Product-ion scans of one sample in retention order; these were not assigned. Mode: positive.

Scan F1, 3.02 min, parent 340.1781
Mass         I
=========================
89.058       17
133.087      17
173.081      9
182.078      21
210.114      11
266.091      9
337.671      15
338.170      55
338.673      12
340.178      999

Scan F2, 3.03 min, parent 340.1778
Mass         I
=========================
89.063       26
136.074      31
164.068      63
180.103      29
182.081      47
183.086      27
185.068      25
285.151      26
338.174      48
340.177      999

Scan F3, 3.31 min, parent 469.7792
Mass         I
=========================
89.059       999
133.085      849
144.078      266
166.091      381
177.112      465
210.116      292
221.141      308
232.128      284
461.268      628
461.769      242

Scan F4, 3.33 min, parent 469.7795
Mass         I
=========================
89.059       999
133.085      786
166.090      395
177.113      404
188.104      538
210.115      500
232.129      220
450.271      245
461.267      421
461.767      320

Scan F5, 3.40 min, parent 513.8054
Mass         I
=========================
89.059       959
133.085      999
144.078      310
166.090      271
177.112      540
188.100      280
502.815      314
505.294      851
505.795      282
513.802      387

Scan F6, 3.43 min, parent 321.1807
Mass         I
=========================
108.080      266
136.075      490
148.077      355
150.090      858
166.083      302
168.101      999
194.083      302
196.096      566
303.168      592
321.182      936

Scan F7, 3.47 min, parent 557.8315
Mass         I
=========================
89.059       999
133.084      963
177.113      500
188.102      292
232.131      309
546.844      380
547.341      307
549.319      784
549.821      289
557.835      783

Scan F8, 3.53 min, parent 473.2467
Mass         I
=========================
168.065      81
180.101      999
181.102      92
303.169      343
304.175      58
345.183      96
347.160      250
470.265      105
471.267      75
473.246      148

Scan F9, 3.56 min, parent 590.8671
Mass         I
=========================
89.060       722
133.085      999
177.112      481
199.124      165
221.139      135
343.166      217
344.169      151
345.178      142
468.252      144
589.311      570

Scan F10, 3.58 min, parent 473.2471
Mass         I
=========================
124.075      50
168.063      45
180.102      999
181.105      87
303.169      284
304.174      64
347.160      322
348.161      88
470.263      66
473.247      144

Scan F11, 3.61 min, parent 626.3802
Mass         I
=========================
89.059       355
133.085      651
177.112      434
199.125      108
221.139      204
243.152      130
623.035      999
623.869      115
624.034      290
624.371      111

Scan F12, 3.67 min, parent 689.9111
Mass         I
=========================
89.059       499
133.085      704
177.112      397
221.134      141
678.921      199
681.392      256
681.901      308
687.433      534
687.941      785
689.912      999

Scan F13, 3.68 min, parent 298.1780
Mass         I
=========================
83.085       252
124.073      130
125.083      103
126.091      999
127.092      66
166.085      146
213.136      87
267.175      67
285.156      173
298.177      487

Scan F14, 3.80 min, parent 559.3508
Mass         I
=========================
89.059       64
133.084      102
215.128      999
216.131      113
259.154      86
303.178      85
523.308      176
541.322      214
542.325      78
559.351      173

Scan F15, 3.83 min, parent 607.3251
Mass         I
=========================
133.086      22
180.102      285
181.105      41
215.128      32
303.169      234
304.176      44
315.134      22
317.149      33
482.232      48
607.329      999

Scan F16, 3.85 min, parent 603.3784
Mass         I
=========================
89.059       81
133.085      104
180.101      162
215.127      999
216.131      93
259.154      147
303.175      152
567.338      170
585.348      200
603.377      228

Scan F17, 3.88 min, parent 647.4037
Mass         I
=========================
89.059       106
133.085      98
177.110      58
215.127      999
216.131      98
259.152      147
303.180      136
611.358      79
629.375      129
647.401      274

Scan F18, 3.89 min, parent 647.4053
Mass         I
=========================
89.059       99
133.085      124
215.127      999
216.132      109
259.151      150
303.180      125
347.205      85
611.361      100
629.377      168
647.404      272

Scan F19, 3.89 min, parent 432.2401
Mass         I
=========================
240.105      201
258.116      72
293.208      66
304.125      175
368.226      67
414.231      168
415.232      82
430.227      99
430.330      94
432.242      999

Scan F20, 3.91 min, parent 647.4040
Mass         I
=========================
89.059       106
133.084      123
177.112      80
215.127      999
216.132      133
259.155      153
303.179      117
611.370      143
629.378      157
647.401      252

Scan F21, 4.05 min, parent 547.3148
Mass         I
=========================
89.060       85
133.085      60
177.112      84
298.167      150
299.176      135
300.181      69
301.191      86
422.247      86
424.260      65
547.315      999

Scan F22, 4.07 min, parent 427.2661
Mass         I
=========================
89.058       48
117.089      48
168.099      36
212.106      39
215.125      35
305.137      54
365.159      53
425.182      266
425.263      49
427.268      999

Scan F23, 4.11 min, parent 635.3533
Mass         I
=========================
168.066      76
180.101      999
181.104      70
199.136      56
305.183      95
331.161      62
345.180      70
347.161      651
470.267      92
635.358      660

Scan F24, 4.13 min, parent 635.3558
Mass         I
=========================
89.060       46
168.065      67
180.101      999
305.184      88
331.162      65
345.181      85
347.159      609
348.165      36
470.265      105
635.359      448

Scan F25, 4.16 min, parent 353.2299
Mass         I
=========================
105.071      72
133.100      99
145.100      125
159.112      91
161.131      85
183.115      76
215.178      92
233.115      76
351.210      106
353.228      999

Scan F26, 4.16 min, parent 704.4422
Mass         I
=========================
89.060       188
113.059      176
133.084      311
229.141      620
321.248      159
361.218      164
595.352      268
670.406      217
702.415      203
704.445      999

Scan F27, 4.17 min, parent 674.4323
Mass         I
=========================
89.059       148
133.083      95
180.101      96
199.132      999
200.137      120
215.131      96
640.399      68
643.332      112
644.344      85
674.435      578

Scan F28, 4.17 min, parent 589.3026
Mass         I
=========================
297.122      292
299.139      505
333.180      221
346.191      198
464.219      742
465.221      487
466.232      855
467.237      193
587.282      204
589.304      999

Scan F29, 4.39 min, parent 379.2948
Mass         I
=========================
129.069      58
147.082      64
163.071      54
163.107      48
173.096      55
273.187      86
344.257      164
361.284      862
362.288      159
379.297      999

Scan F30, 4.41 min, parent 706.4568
Mass         I
=========================
89.057       104
133.085      177
143.107      999
144.109      85
177.114      94
180.097      151
689.432      213
704.350      113
704.405      87
706.462      984

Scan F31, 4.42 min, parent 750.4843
Mass         I
=========================
99.080       74
143.106      999
144.108      116
180.101      152
337.731      71
387.249      89
626.275      94
746.777      89
748.438      99
750.488      956

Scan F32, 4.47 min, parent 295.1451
Mass         I
=========================
109.061      59
150.087      73
164.075      76
168.100      73
187.033      64
221.108      70
235.129      222
249.127      64
293.212      170
295.146      999

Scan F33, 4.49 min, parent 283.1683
Mass         I
=========================
77.036       112
107.003      128
107.049      894
108.053      115
109.063      118
133.068      230
147.076      145
189.123      335
195.012      138
283.166      999

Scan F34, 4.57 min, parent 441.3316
Mass         I
=========================
81.071       124
84.046       166
130.048      165
249.228      125
293.182      107
379.174      160
385.314      179
439.195      999
439.239      122
441.332      883

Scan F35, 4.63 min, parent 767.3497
Mass         I
=========================
89.061       52
180.102      251
225.100      59
271.143      99
299.138      999
300.143      190
355.268      48
475.170      684
476.171      173
767.351      177

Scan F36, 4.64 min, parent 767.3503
Mass         I
=========================
180.100      131
271.142      133
299.140      999
300.139      129
305.185      47
355.262      102
465.253      70
475.171      637
476.176      144
767.350      225

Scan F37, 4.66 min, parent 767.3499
Mass         I
=========================
180.101      286
271.142      53
299.139      999
300.144      136
303.174      67
475.170      653
476.176      170
640.239      49
765.354      55
767.358      183

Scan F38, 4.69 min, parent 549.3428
Mass         I
=========================
134.096      212
180.101      999
181.104      143
255.148      53
257.165      580
258.167      114
305.185      253
306.187      68
547.335      52
549.342      132

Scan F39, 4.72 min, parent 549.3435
Mass         I
=========================
134.096      188
180.101      999
181.104      108
255.149      43
257.163      537
258.168      99
305.184      344
306.188      60
424.257      39
549.343      159

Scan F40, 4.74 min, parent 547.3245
Mass         I
=========================
134.096      126
180.101      999
181.104      90
255.148      106
257.165      437
258.168      71
305.185      348
424.263      44
545.325      101
547.328      136

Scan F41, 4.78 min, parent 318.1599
Mass         I
=========================
120.078      95
126.089      79
171.139      163
180.101      999
181.106      72
204.034      39
206.046      97
224.059      254
242.069      171
243.070      58

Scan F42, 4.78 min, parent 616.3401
Mass         I
=========================
148.072      169
180.101      629
181.105      75
202.083      607
305.184      205
315.167      999
316.171      71
327.167      296
349.143      85
367.153      161

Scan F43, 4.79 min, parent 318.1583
Mass         I
=========================
126.090      59
137.059      64
171.138      383
178.054      57
180.100      999
181.103      94
206.044      124
224.058      163
242.070      274
318.162      55

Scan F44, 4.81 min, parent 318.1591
Mass         I
=========================
137.058      178
171.139      318
180.079      64
180.102      999
181.103      68
196.061      61
206.047      60
224.057      221
242.069      248
305.184      59

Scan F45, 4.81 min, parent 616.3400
Mass         I
=========================
148.071      102
180.101      564
202.083      575
203.087      74
305.187      176
315.168      999
316.172      123
327.167      296
349.143      83
367.155      116

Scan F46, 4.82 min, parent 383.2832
Mass         I
=========================
171.137      999
172.141      118
365.251      121
366.254      21
381.188      22

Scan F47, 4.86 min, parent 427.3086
Mass         I
=========================
133.085      20
171.137      999
172.141      109
409.280      204
410.284      52
427.307      26

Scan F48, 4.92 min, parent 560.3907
Mass         I
=========================
89.059       43
133.085      56
171.137      999
172.141      105
177.111      35
303.217      24
541.358      296
542.360      80
558.385      624
560.391      35

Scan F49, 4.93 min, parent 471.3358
Mass         I
=========================
89.060       33
133.085      40
171.138      999
172.140      115
453.307      167
454.311      37
471.333      34

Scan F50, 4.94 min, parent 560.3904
Mass         I
=========================
89.059       44
133.085      52
171.137      999
172.141      103
177.112      30
541.358      239
542.361      63
558.385      549
560.391      32

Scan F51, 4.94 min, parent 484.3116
Mass         I
=========================
103.039      32
162.110      27
171.137      999
172.141      136
431.250      23
449.284      56
467.285      83
468.295      23
481.211      25
484.311      287

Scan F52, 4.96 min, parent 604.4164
Mass         I
=========================
89.059       55
133.085      65
171.137      999
172.141      116
177.111      32
585.385      180
586.387      40
602.411      610
604.418      42

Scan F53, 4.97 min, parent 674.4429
Mass         I
=========================
89.059       70
133.085      81
171.137      999
172.140      104
177.111      50
303.217      32
674.441      52

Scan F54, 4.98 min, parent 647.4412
Mass         I
=========================
89.059       58
133.085      74
171.137      999
172.140      104
177.111      23
629.409      136
630.416      55
647.441      216

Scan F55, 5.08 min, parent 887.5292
Mass         I
=========================
180.101      999
303.171      235
305.183      332
345.180      265
430.268      574
431.272      285
470.267      547
471.267      190
595.348      523
885.501      499

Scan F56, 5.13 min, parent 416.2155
Mass         I
=========================
119.063      34
119.084      999
120.087      86
121.097      28
135.081      203
145.101      28
161.131      39
273.218      30
341.195      68
409.155      28

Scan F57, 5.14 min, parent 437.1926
Mass         I
=========================
119.084      74
135.080      83
161.134      138
163.076      83
166.086      92
171.137      92
379.344      77
409.158      74
432.133      83
437.195      999

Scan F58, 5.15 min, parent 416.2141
Mass         I
=========================
107.086      43
119.084      999
120.088      145
135.079      171
167.070      23
221.151      26
281.136      32
281.175      22
382.320      31
416.219      51

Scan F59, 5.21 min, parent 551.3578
Mass         I
=========================
136.113      228
180.101      999
181.105      145
259.180      310
260.182      85
303.170      46
305.187      319
306.188      53
471.260      47
551.356      50

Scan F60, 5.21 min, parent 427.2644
Mass         I
=========================
142.027      28
216.060      36
254.245      40
285.242      999
286.245      251
365.209      45
408.250      228
409.261      59
425.224      36
425.243      40

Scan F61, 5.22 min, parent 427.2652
Mass         I
=========================
155.009      52
198.049      33
254.247      82
276.211      31
285.242      999
286.246      236
365.207      99
408.248      149
409.343      39
427.264      130

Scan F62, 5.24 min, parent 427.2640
Mass         I
=========================
155.009      53
211.209      42
216.059      52
229.215      42
254.247      94
285.243      999
286.247      335
365.209      141
408.251      192
409.251      41

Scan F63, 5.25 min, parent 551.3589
Mass         I
=========================
136.111      465
180.101      978
181.104      169
259.180      999
260.184      155
301.192      110
303.172      127
305.185      535
426.278      184
551.356      100

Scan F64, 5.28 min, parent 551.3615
Mass         I
=========================
136.111      423
180.101      845
259.180      999
260.183      133
301.193      85
303.172      93
305.187      348
306.189      81
426.272      171
551.361      105

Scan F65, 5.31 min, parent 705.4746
Mass         I
=========================
185.153      59
215.178      33
247.166      37
261.183      31
339.268      58
357.278      999
358.282      316
359.283      40
375.291      110
376.295      31

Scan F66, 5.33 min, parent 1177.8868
Mass         I
=========================
339.269      62
357.279      999
358.282      230
359.287      33
375.289      128
376.293      34
785.594      453
786.597      237
787.601      65

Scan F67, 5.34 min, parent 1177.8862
Mass         I
=========================
339.268      61
357.279      999
358.281      259
359.284      39
375.289      152
376.292      42
785.594      427
786.597      209
787.599      58

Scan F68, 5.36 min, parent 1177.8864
Mass         I
=========================
215.178      20
339.269      59
357.279      999
358.283      264
359.286      20
375.288      154
376.294      33
785.592      535
786.596      299
787.600      71

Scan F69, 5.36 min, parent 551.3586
Mass         I
=========================
136.112      258
180.102      999
181.105      126
259.180      661
260.183      120
301.188      44
305.186      436
306.190      52
426.274      82
551.359      128

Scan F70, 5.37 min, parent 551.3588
Mass         I
=========================
136.112      230
180.101      999
181.105      112
259.180      528
260.185      105
305.185      344
306.189      65
426.278      85
548.318      48
551.354      76

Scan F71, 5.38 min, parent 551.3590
Mass         I
=========================
136.113      220
180.101      999
181.105      138
259.180      773
260.181      120
305.186      467
306.188      87
426.277      83
548.313      88
551.357      140

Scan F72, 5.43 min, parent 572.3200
Mass         I
=========================
122.059      142
158.080      409
176.089      176
299.258      999
300.258      163
313.277      273
518.288      513
519.295      143
554.311      110
572.321      644

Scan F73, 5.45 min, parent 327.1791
Mass         I
=========================
89.063       65
103.049      60
131.088      79
133.064      68
171.008      92
178.126      82
189.167      124
282.275      57
325.160      100
327.179      999

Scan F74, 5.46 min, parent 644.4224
Mass         I
=========================
133.088      115
171.137      999
172.140      128
183.110      133
335.171      158
547.820      120
641.295      153
641.386      250
642.383      133
644.427      907

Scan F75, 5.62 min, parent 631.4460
Mass         I
=========================
89.059       56
133.085      54
177.111      24
199.169      999
200.172      141
613.416      116
614.421      32
631.447      176

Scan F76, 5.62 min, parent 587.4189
Mass         I
=========================
89.059       44
133.085      49
177.112      25
199.169      999
200.173      111
569.389      150
570.390      36
587.419      128

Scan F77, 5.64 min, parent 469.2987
Mass         I
=========================
97.101       68
98.984       111
155.009      999
173.020      215
199.169      861
200.175      93
229.046      398
230.050      49
297.282      98
395.255      70

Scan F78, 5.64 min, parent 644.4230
Mass         I
=========================
103.039      69
133.084      68
199.169      999
200.172      146
227.174      86
227.195      57
585.334      43
627.401      97
628.390      48
644.424      858

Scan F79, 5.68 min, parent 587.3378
Mass         I
=========================
122.059      195
140.070      168
158.080      491
176.091      331
199.168      311
313.273      999
314.276      272
532.304      899
533.312      250
587.339      310

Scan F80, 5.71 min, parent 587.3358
Mass         I
=========================
122.059      179
140.071      102
158.080      404
176.091      228
313.273      999
314.275      200
514.292      119
532.303      557
533.307      144
587.341      238

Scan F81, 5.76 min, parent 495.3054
Mass         I
=========================
81.072       129
98.982       196
124.997      111
155.009      999
165.091      228
173.019      325
184.074      390
185.076      90
229.044      523
313.273      118

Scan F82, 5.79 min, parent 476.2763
Mass         I
=========================
120.965      108
155.010      93
165.087      118
313.270      194
353.261      147
433.232      858
434.234      296
441.333      95
449.160      170
476.278      999

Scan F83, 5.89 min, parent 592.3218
Mass         I
=========================
180.102      359
181.104      42
271.144      55
284.116      23
299.139      999
300.143      138
301.146      35
305.187      125
306.186      25
592.323      41

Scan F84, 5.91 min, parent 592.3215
Mass         I
=========================
180.101      331
181.102      31
225.101      33
271.143      80
299.139      999
300.142      198
301.150      54
305.185      129
306.186      38
592.317      26

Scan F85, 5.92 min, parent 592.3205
Mass         I
=========================
180.102      376
181.104      61
225.102      26
271.143      53
299.138      999
300.141      187
301.150      52
305.183      120
306.190      32
592.322      34

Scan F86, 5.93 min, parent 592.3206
Mass         I
=========================
180.101      365
181.106      34
212.132      39
225.103      30
271.145      57
299.139      999
300.141      154
301.153      166
305.186      122
592.319      29

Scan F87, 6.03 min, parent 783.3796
Mass         I
=========================
483.279      112
543.298      118
663.349      114
722.377      111
723.360      192
779.391      120
780.527      161
781.401      890
781.483      158
783.378      999

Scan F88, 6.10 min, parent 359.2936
Mass         I
=========================
81.070       95
109.100      153
121.099      93
135.116      156
149.132      279
209.154      125
249.187      128
323.272      95
341.284      174
359.296      999

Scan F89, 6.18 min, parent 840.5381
Mass         I
=========================
133.084      17
227.199      49
228.203      31
639.354      18
836.586      40
837.504      35
837.584      14
838.009      28
838.509      17
840.538      999

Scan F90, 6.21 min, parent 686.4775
Mass         I
=========================
89.059       56
133.085      72
177.111      44
227.200      999
228.204      147
359.279      25
686.478      50

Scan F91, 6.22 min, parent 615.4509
Mass         I
=========================
89.059       50
133.085      49
177.112      25
227.200      999
228.204      153
597.421      117
598.423      36
615.451      132

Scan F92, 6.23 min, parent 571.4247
Mass         I
=========================
89.060       31
133.085      42
177.111      25
227.200      999
228.204      143
553.395      192
554.398      63
571.424      122

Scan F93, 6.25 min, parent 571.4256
Mass         I
=========================
89.059       39
133.085      36
227.200      999
228.204      141
553.395      127
554.399      49
571.425      93

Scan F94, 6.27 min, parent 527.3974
Mass         I
=========================
89.059       26
133.085      32
227.200      999
228.204      145
509.368      159
510.373      42
527.397      50

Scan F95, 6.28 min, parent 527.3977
Mass         I
=========================
89.059       27
133.085      34
227.200      999
228.204      150
509.368      164
510.372      50
527.397      55

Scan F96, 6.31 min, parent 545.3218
Mass         I
=========================
89.059       36
133.087      46
180.101      207
225.100      32
238.109      44
253.132      545
254.135      141
305.183      55
487.325      42
545.329      999

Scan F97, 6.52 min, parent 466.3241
Mass         I
=========================
121.102      314
165.090      550
175.146      251
205.193      820
227.199      302
294.309      280
405.267      427
407.242      525
463.301      999
464.306      769

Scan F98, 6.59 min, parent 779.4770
Mass         I
=========================
133.085      30
175.150      18
227.200      124
228.200      74
325.272      55
723.383      22
775.523      82
776.520      57
777.500      84
779.476      999

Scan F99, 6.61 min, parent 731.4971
Mass         I
=========================
131.082      25
133.085      45
177.112      25
227.200      999
228.204      203
253.220      28
728.510      22
731.497      266

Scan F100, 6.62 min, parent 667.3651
Mass         I
=========================
227.201      999
228.203      86
325.275      247
487.303      75
547.326      100
607.345      171
608.351      62
664.419      68
665.385      250
667.371      976

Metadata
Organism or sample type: Homo sapiens
Instrument: maXis
Study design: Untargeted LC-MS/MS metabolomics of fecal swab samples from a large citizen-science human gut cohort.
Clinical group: healthy
Material: feces
Extract: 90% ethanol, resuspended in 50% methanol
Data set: AmericanGut3K dataset
